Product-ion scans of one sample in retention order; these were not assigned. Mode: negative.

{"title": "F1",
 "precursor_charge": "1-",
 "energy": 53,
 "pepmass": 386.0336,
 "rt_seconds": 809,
 "x": [386.0357, 113.0033, 133.1053, 67.5969, 64.2881],
 "ab": [10000, 7822, 7749, 7324, 6113]}

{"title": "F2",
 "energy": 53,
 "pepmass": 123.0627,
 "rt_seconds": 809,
 "x": [119.8146, 82.1996, 115.3523, 77.7055, 95.9143, 85.6531, 55.3989, 51.7030, 64.7384, 54.2158],
 "ab": [10000, 9785, 9683, 9438, 9243, 9209, 8774, 8472, 8418, 8008]}

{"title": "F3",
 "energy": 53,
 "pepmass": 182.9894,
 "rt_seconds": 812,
 "x": [68.9959, 112.9871],
 "ab": [10000, 2375]}

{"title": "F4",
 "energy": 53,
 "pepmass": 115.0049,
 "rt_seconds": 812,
 "x": [86.7097, 91.9896, 108.0469, 80.3702, 74.9540, 61.2979],
 "ab": [10000, 9375, 9336, 9155, 8667, 7925]}

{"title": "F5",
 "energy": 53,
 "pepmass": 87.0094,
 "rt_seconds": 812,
 "x": [87.0097, 70.5189, 81.8505, 84.9111, 82.7611, 64.3199, 69.5232, 71.3379],
 "ab": [10000, 8911, 8735, 8604, 8594, 8433, 8247, 8052]}

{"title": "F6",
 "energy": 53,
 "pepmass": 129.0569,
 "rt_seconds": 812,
 "x": [84.9436, 91.9890, 57.0613, 73.7602, 59.4486, 70.2103],
 "ab": [10000, 6899, 6060, 5884, 4521, 4473]}

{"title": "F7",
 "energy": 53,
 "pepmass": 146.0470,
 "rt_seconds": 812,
 "x": [129.9160, 73.7554, 59.8546, 56.6257],
 "ab": [10000, 9092, 8940, 8115]}

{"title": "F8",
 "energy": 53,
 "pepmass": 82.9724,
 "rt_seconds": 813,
 "x": [73.9563, 60.8686, 67.1733, 53.9404],
 "ab": [10000, 9945, 9877, 9119]}

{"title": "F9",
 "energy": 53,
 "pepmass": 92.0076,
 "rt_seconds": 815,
 "x": [71.9155, 82.3559, 82.3838, 76.9623, 76.3144, 89.9446],
 "ab": [10000, 9321, 9067, 8950, 8887, 8652]}

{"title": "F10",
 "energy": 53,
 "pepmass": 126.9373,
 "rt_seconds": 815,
 "x": [82.9467, 96.9024, 56.9689],
 "ab": [10000, 1135, 941]}

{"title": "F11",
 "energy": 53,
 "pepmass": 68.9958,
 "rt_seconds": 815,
 "x": [63.8250, 53.2868],
 "ab": [10000, 9671]}

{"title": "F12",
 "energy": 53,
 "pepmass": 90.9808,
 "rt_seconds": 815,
 "x": [76.1532, 70.3928, 63.1584, 83.9681, 52.1360, 53.1156],
 "ab": [10000, 9492, 9292, 8950, 8145, 7466]}

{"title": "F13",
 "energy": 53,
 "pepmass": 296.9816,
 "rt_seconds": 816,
 "x": [68.9959, 91.9927, 277.4088, 67.6752, 127.1790, 52.2013, 119.9639, 59.3552, 57.3673, 55.8622],
 "ab": [10000, 2727, 1979, 1909, 1758, 1749, 1736, 1705, 1632, 1484]}

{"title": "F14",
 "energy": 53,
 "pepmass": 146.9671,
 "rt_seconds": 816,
 "x": [61.9882, 59.7715, 61.4881, 57.1878, 105.9904, 65.3730],
 "ab": [10000, 456, 421, 416, 411, 402]}

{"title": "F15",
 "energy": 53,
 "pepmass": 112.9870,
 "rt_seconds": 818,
 "x": [68.9959],
 "ab": [10000]}

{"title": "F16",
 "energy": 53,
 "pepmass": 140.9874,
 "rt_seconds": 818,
 "x": [117.9380, 111.1729, 110.9363, 94.3869, 130.6270, 75.6377, 62.4913, 53.5877],
 "ab": [10000, 9243, 8740, 8423, 7949, 7783, 7500, 7095]}

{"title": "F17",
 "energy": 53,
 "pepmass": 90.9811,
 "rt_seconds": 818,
 "x": [56.9632, 57.7814, 62.3712],
 "ab": [10000, 8477, 8374]}

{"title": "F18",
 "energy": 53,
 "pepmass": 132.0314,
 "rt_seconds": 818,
 "x": [91.9942, 88.0411, 91.9878, 132.0316, 123.9975, 115.0051],
 "ab": [10000, 9238, 5752, 3989, 2805, 2754]}

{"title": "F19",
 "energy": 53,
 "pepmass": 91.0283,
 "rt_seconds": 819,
 "x": [72.9934, 74.2626, 51.5737],
 "ab": [10000, 8052, 7896]}

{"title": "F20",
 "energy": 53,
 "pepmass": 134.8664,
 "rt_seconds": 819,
 "x": [92.0263, 134.8667, 65.0146, 66.0099, 89.0251, 91.9918, 75.0090],
 "ab": [10000, 8013, 5532, 2764, 2416, 1165, 845]}

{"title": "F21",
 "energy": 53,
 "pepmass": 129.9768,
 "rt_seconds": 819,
 "x": [61.9883, 91.9932, 88.0411, 51.9814],
 "ab": [10000, 807, 695, 510]}

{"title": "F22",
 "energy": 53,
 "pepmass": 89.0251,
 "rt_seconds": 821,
 "x": [89.0252, 68.7209, 72.6268, 50.3791, 52.4539],
 "ab": [10000, 227, 225, 195, 194]}

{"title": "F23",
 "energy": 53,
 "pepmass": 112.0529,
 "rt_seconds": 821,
 "x": [112.0529, 91.9909, 79.6186, 53.9006],
 "ab": [10000, 848, 337, 326]}

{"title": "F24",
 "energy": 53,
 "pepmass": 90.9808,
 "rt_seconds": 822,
 "x": [82.4432, 56.6735, 67.1795, 65.2092],
 "ab": [10000, 9097, 8867, 8477]}

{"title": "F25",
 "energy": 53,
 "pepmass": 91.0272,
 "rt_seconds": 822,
 "x": [71.0710, 60.6547, 77.7806, 68.7289, 78.9628, 82.2208, 61.8558],
 "ab": [10000, 9888, 9185, 9072, 8438, 8389, 8008]}

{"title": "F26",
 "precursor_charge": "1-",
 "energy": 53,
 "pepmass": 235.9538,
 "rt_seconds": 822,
 "x": [61.9884, 64.3901, 137.4338, 132.4444],
 "ab": [10000, 481, 416, 412]}

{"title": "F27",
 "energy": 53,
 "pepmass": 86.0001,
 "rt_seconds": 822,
 "x": [86.0001, 54.3316, 56.3228, 63.7322, 52.0369, 54.2424],
 "ab": [10000, 1290, 1193, 1112, 1074, 982]}

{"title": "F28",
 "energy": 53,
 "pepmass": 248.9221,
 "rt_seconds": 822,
 "x": [99.9269, 91.9920, 61.9884, 229.1750, 165.9313, 239.9405, 154.8432],
 "ab": [10000, 7168, 3765, 3604, 3179, 3130, 2917]}

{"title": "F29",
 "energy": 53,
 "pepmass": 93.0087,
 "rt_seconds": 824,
 "x": [93.0103, 69.1315, 80.7120],
 "ab": [10000, 5812, 5501]}

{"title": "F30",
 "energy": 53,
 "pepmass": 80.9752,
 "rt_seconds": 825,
 "x": [56.3740, 71.2217, 56.3709, 57.0251],
 "ab": [10000, 9126, 7773, 7710]}

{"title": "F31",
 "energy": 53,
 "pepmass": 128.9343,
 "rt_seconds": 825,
 "x": [84.9436, 86.7084, 119.1009, 69.5258, 83.7802],
 "ab": [10000, 1771, 1299, 1149, 1052]}

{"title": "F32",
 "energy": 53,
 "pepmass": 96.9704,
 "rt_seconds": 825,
 "x": [78.9594, 96.9704, 79.9578],
 "ab": [10000, 724, 404]}

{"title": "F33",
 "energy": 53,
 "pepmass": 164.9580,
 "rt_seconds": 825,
 "x": [78.9594, 96.9706, 75.0091, 96.9612, 91.9901],
 "ab": [10000, 2881, 1658, 1311, 1287]}

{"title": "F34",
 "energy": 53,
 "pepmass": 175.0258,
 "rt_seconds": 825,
 "x": [87.0097, 78.9596, 91.9912, 90.9722],
 "ab": [10000, 7036, 6763, 3914]}

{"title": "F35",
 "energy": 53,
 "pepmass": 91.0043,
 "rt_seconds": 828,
 "x": [84.6746, 80.8577, 84.6659, 65.6174, 50.4153, 56.7134, 50.8120],
 "ab": [10000, 9819, 9497, 9106, 8149, 8037, 7715]}

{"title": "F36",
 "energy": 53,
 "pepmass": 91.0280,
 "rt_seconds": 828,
 "x": [73.2184],
 "ab": [10000]}

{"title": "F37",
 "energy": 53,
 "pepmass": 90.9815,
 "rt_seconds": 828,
 "x": [84.3981, 71.9497, 58.6422, 52.0698, 56.1273, 52.6092],
 "ab": [10000, 8599, 8354, 6904, 6699, 6431]}

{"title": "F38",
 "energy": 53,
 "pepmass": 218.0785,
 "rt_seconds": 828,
 "x": [91.9898, 91.9947, 147.8712, 113.0372, 115.0055],
 "ab": [10000, 7373, 6538, 6299, 6079]}

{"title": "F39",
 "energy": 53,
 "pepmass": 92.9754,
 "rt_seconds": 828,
 "x": [65.0146, 78.9787],
 "ab": [10000, 5764]}

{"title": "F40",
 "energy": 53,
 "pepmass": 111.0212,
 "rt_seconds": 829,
 "x": [78.9595, 111.0215, 67.8574, 68.4043, 70.9443, 56.3578, 62.6854, 60.5861],
 "ab": [10000, 3853, 1896, 1868, 1675, 1636, 1559, 1550]}

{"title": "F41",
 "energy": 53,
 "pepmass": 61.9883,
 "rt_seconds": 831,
 "x": [61.9883],
 "ab": [10000]}

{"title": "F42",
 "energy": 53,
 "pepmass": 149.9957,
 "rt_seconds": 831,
 "x": [149.9966, 106.0057, 67.0814, 57.9823],
 "ab": [10000, 8989, 5449, 5000]}

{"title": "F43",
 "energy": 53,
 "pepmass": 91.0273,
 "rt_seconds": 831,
 "x": [87.5861, 57.5515, 79.2644, 74.5694, 58.1052, 52.0601],
 "ab": [10000, 9800, 9707, 9292, 8916, 8159]}

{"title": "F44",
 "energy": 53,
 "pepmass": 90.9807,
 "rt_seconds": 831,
 "x": [71.2650, 53.5191, 57.1892],
 "ab": [10000, 8887, 8662]}

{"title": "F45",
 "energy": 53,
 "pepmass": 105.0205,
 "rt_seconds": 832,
 "x": [59.0137, 91.9923, 105.0208, 73.2483, 98.8253],
 "ab": [10000, 2267, 2004, 1241, 1151]}

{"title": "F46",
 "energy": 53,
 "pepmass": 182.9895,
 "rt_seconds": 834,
 "x": [68.9959, 112.9872],
 "ab": [10000, 2446]}

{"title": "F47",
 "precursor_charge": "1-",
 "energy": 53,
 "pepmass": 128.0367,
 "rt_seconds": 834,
 "x": [128.0367, 91.9887, 54.9955, 53.1344],
 "ab": [10000, 1206, 907, 757]}

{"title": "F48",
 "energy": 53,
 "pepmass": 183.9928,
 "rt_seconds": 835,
 "x": [68.9958, 69.9993, 113.9904, 91.9901, 75.0260, 72.9968],
 "ab": [10000, 4673, 2402, 1600, 791, 735]}

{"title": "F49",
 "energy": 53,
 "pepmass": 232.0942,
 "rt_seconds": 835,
 "x": [99.9268, 73.0411, 140.0845, 232.0966, 187.9423, 115.9220, 127.0523, 202.2573, 116.9303, 130.9893],
 "ab": [10000, 6055, 2507, 1768, 1724, 1652, 1505, 1359, 1265, 1205]}

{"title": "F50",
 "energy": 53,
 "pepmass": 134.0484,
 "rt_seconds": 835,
 "x": [134.0490, 116.0084, 91.9913, 107.0373, 92.0265, 96.0491, 93.9645, 83.8713],
 "ab": [10000, 9141, 4727, 4370, 3792, 3357, 3113, 3003]}

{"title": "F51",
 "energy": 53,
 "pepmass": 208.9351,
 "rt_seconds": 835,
 "x": [91.9913, 117.6320, 108.8528, 66.4582, 68.9956, 140.3105, 124.2443, 118.6094, 84.4124, 64.3977],
 "ab": [10000, 5552, 5527, 4900, 4702, 4675, 4666, 4470, 4421, 4226]}

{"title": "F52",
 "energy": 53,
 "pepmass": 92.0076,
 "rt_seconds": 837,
 "x": [80.9493, 82.0462, 89.0683, 57.9091],
 "ab": [10000, 9902, 9849, 9409]}

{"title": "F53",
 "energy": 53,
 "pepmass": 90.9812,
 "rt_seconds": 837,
 "x": [53.5043, 86.0873, 68.4632, 82.6576, 66.4193, 65.2462],
 "ab": [10000, 9863, 9600, 9492, 9272, 8457]}

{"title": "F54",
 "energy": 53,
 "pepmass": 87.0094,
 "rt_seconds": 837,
 "x": [68.4816, 70.9545, 61.8293],
 "ab": [10000, 10000, 9741]}

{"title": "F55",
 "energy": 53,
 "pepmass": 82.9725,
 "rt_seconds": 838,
 "x": [75.7596, 66.8912],
 "ab": [10000, 9092]}

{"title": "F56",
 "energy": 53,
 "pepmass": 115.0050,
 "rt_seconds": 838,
 "x": [83.8187, 67.9795, 69.5295, 71.0136, 100.4651, 90.3809, 69.9716, 70.5677],
 "ab": [10000, 9990, 9902, 9873, 9819, 9458, 9106, 8530]}

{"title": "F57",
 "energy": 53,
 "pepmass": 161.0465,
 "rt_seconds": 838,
 "x": [61.9884, 121.7204, 53.5324, 58.6548, 55.5460, 57.6641],
 "ab": [10000, 7190, 6530, 6462, 6209, 6107]}

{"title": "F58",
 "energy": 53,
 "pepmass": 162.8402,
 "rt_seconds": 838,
 "x": [162.8405, 61.9885, 91.9895, 102.0133],
 "ab": [10000, 4719, 4041, 3567]}

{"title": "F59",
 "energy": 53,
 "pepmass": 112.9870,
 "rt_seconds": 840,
 "x": [68.9959],
 "ab": [10000]}

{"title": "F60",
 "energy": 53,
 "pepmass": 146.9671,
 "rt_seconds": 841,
 "x": [61.9884],
 "ab": [10000]}

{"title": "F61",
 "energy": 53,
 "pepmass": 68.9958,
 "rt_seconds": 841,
 "x": [64.0737],
 "ab": [10000]}

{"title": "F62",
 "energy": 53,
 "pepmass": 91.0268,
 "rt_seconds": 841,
 "x": [54.4477, 51.1889, 55.2215],
 "ab": [10000, 8911, 8398]}

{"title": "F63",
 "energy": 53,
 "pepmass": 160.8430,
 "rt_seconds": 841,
 "x": [160.8438, 91.9928, 140.0876, 137.1100],
 "ab": [10000, 5918, 4622, 4473]}

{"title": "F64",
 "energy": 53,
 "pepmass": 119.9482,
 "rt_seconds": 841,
 "x": [61.9883, 91.9914, 77.3491, 67.3851],
 "ab": [10000, 1753, 1091, 1080]}

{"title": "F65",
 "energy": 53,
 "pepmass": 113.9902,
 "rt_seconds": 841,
 "x": [68.9958, 69.9991, 105.3811, 73.2425, 72.1692, 57.1391, 56.8832],
 "ab": [10000, 9302, 6250, 5708, 5220, 5195, 4536]}

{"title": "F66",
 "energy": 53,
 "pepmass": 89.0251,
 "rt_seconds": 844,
 "x": [89.0252, 70.6748, 50.0422],
 "ab": [10000, 231, 217]}

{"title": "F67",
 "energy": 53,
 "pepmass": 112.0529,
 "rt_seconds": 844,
 "x": [112.0531, 91.9891, 109.0017, 55.9558],
 "ab": [10000, 568, 409, 313]}

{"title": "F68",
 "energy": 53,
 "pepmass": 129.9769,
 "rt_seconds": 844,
 "x": [61.9883, 113.0867, 88.0410],
 "ab": [10000, 408, 403]}

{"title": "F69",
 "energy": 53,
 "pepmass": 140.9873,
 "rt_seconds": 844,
 "x": [91.9920, 53.4175, 127.5232, 94.4780, 62.5615, 51.6108],
 "ab": [10000, 7832, 7236, 6504, 6001, 5459]}

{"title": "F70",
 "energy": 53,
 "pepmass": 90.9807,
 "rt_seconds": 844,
 "x": [60.0695, 58.0214],
 "ab": [10000, 8154]}

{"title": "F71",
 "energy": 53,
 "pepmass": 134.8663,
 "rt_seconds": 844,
 "x": [92.0263, 134.8668, 65.0146, 89.0252, 66.0098, 75.0093, 71.9476],
 "ab": [10000, 6445, 5142, 1827, 1460, 790, 558]}

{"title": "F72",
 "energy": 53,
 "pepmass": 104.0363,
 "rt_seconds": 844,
 "x": [74.0251, 72.0094, 104.0364, 51.9544],
 "ab": [10000, 5771, 4966, 2435]}

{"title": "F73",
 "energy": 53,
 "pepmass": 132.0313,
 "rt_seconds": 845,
 "x": [88.0410, 101.9918, 77.3112, 87.7801, 72.1018, 54.2688],
 "ab": [10000, 4951, 4248, 4226, 4080, 3982]}

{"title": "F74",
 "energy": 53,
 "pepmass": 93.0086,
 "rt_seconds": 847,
 "x": [93.0108, 65.0146, 89.0178, 73.9956],
 "ab": [10000, 6058, 5757, 4942]}

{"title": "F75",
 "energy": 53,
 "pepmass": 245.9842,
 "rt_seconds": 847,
 "x": [61.9884],
 "ab": [10000]}

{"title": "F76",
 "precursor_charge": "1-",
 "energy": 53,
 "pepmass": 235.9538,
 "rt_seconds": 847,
 "x": [61.9883],
 "ab": [10000]}

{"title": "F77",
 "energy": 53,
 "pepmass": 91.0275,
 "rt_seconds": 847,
 "x": [64.7358],
 "ab": [10000]}

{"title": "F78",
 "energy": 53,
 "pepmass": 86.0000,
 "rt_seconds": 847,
 "x": [86.0003, 72.4291, 79.3085],
 "ab": [10000, 1876, 1740]}

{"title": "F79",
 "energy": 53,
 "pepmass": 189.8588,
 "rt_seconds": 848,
 "x": [61.9883, 143.8665, 91.9903, 161.8772, 104.1042, 171.8566, 180.1062, 76.1109],
 "ab": [10000, 3079, 2681, 2622, 1689, 1655, 1332, 1321]}

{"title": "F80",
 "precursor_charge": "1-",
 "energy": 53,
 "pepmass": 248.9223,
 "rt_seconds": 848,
 "x": [99.9267, 91.9914, 234.9158, 195.1090, 103.1253],
 "ab": [10000, 6230, 5488, 4905, 4648]}

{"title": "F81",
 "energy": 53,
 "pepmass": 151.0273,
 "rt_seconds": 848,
 "x": [151.0275, 108.0213, 125.5140, 88.7526, 125.5442, 96.6342, 78.7803, 67.2837, 87.6905],
 "ab": [10000, 9146, 8984, 8765, 8667, 8521, 8506, 8154, 7148]}

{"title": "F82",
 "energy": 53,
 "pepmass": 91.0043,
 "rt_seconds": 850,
 "x": [86.6953, 85.3915, 60.2376, 76.7291, 51.2671],
 "ab": [10000, 8984, 8848, 8403, 6118]}

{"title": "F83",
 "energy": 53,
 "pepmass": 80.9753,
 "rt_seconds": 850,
 "x": [62.2440, 51.9640],
 "ab": [10000, 8271]}

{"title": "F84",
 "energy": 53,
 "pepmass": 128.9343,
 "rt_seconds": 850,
 "x": [84.9437, 91.9899, 80.1983, 60.2357, 74.1705, 91.6384, 60.4125, 51.8158],
 "ab": [10000, 2087, 1484, 1288, 1177, 1135, 1046, 942]}

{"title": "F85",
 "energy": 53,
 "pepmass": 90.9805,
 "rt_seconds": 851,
 "x": [72.9934, 59.7185, 89.0752, 60.0741],
 "ab": [10000, 6431, 6211, 5630]}

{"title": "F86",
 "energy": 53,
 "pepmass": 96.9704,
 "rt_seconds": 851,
 "x": [78.9595, 79.9579, 96.9707],
 "ab": [10000, 1575, 760]}

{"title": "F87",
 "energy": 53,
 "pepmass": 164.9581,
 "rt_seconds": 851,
 "x": [78.9595, 96.9610, 96.9706, 91.9931, 107.1033],
 "ab": [10000, 2505, 2169, 1106, 1019]}

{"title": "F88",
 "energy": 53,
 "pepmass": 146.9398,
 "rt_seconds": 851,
 "x": [61.9884],
 "ab": [10000]}

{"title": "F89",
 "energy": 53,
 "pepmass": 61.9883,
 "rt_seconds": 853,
 "x": [61.9883],
 "ab": [10000]}

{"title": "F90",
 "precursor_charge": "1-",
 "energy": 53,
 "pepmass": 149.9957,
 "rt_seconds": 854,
 "x": [149.9958, 91.9888, 93.4021, 107.5194, 110.2741, 80.1591, 109.1623, 50.7975, 52.4689, 66.8034],
 "ab": [10000, 7480, 7061, 6680, 6411, 5874, 5801, 5488, 5449, 5420]}

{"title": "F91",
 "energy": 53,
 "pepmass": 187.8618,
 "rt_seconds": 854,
 "x": [61.9884, 141.8695, 159.8803, 60.0161],
 "ab": [10000, 4695, 4507, 1182]}

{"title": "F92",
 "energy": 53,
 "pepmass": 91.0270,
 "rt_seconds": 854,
 "x": [70.1472, 55.6958, 82.4645],
 "ab": [10000, 9995, 9780]}

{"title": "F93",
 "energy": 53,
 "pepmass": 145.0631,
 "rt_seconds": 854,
 "x": [72.5575, 99.9626, 86.6252, 66.3665],
 "ab": [10000, 9116, 8735, 8027]}

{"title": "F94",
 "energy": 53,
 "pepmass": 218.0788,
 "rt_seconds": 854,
 "x": [73.0411, 133.0165, 52.9447, 97.0008],
 "ab": [10000, 7119, 6318, 5723]}

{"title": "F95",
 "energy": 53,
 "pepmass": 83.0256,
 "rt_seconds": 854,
 "x": [83.0256, 56.6610, 80.7147, 61.8214, 57.0170],
 "ab": [10000, 1680, 1584, 1548, 1249]}

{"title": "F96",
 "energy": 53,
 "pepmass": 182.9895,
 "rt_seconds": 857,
 "x": [68.9958, 112.9871],
 "ab": [10000, 2554]}

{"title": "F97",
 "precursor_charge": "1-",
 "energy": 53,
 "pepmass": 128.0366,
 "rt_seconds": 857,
 "x": [128.0368, 91.9909, 83.8831],
 "ab": [10000, 2075, 1075]}

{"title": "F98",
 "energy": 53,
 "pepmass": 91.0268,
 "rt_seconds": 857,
 "x": [63.7579, 63.9200, 72.9743, 50.6298],
 "ab": [10000, 9209, 8950, 8711]}

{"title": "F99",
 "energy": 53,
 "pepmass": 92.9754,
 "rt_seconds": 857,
 "x": [65.0145, 71.5766, 52.2520, 59.2003],
 "ab": [10000, 5787, 5564, 5016]}

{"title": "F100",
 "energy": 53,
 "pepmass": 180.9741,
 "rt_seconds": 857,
 "x": [92.9207, 91.9924, 76.3838, 59.5136, 143.5342, 68.3538, 65.9722],
 "ab": [10000, 8804, 6328, 5869, 5415, 4731, 4446]}

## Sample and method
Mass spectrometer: Thermo Q Exactive Orbitrap
Study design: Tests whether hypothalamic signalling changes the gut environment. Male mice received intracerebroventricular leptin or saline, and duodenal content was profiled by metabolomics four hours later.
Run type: pooled QC
Sample: chromatography: HILIC; Merck SeQuant ZIC-HILIC (150 x 2.1 mm, 5 µm); material: Duodenum; treatment group: Quality Control
Project: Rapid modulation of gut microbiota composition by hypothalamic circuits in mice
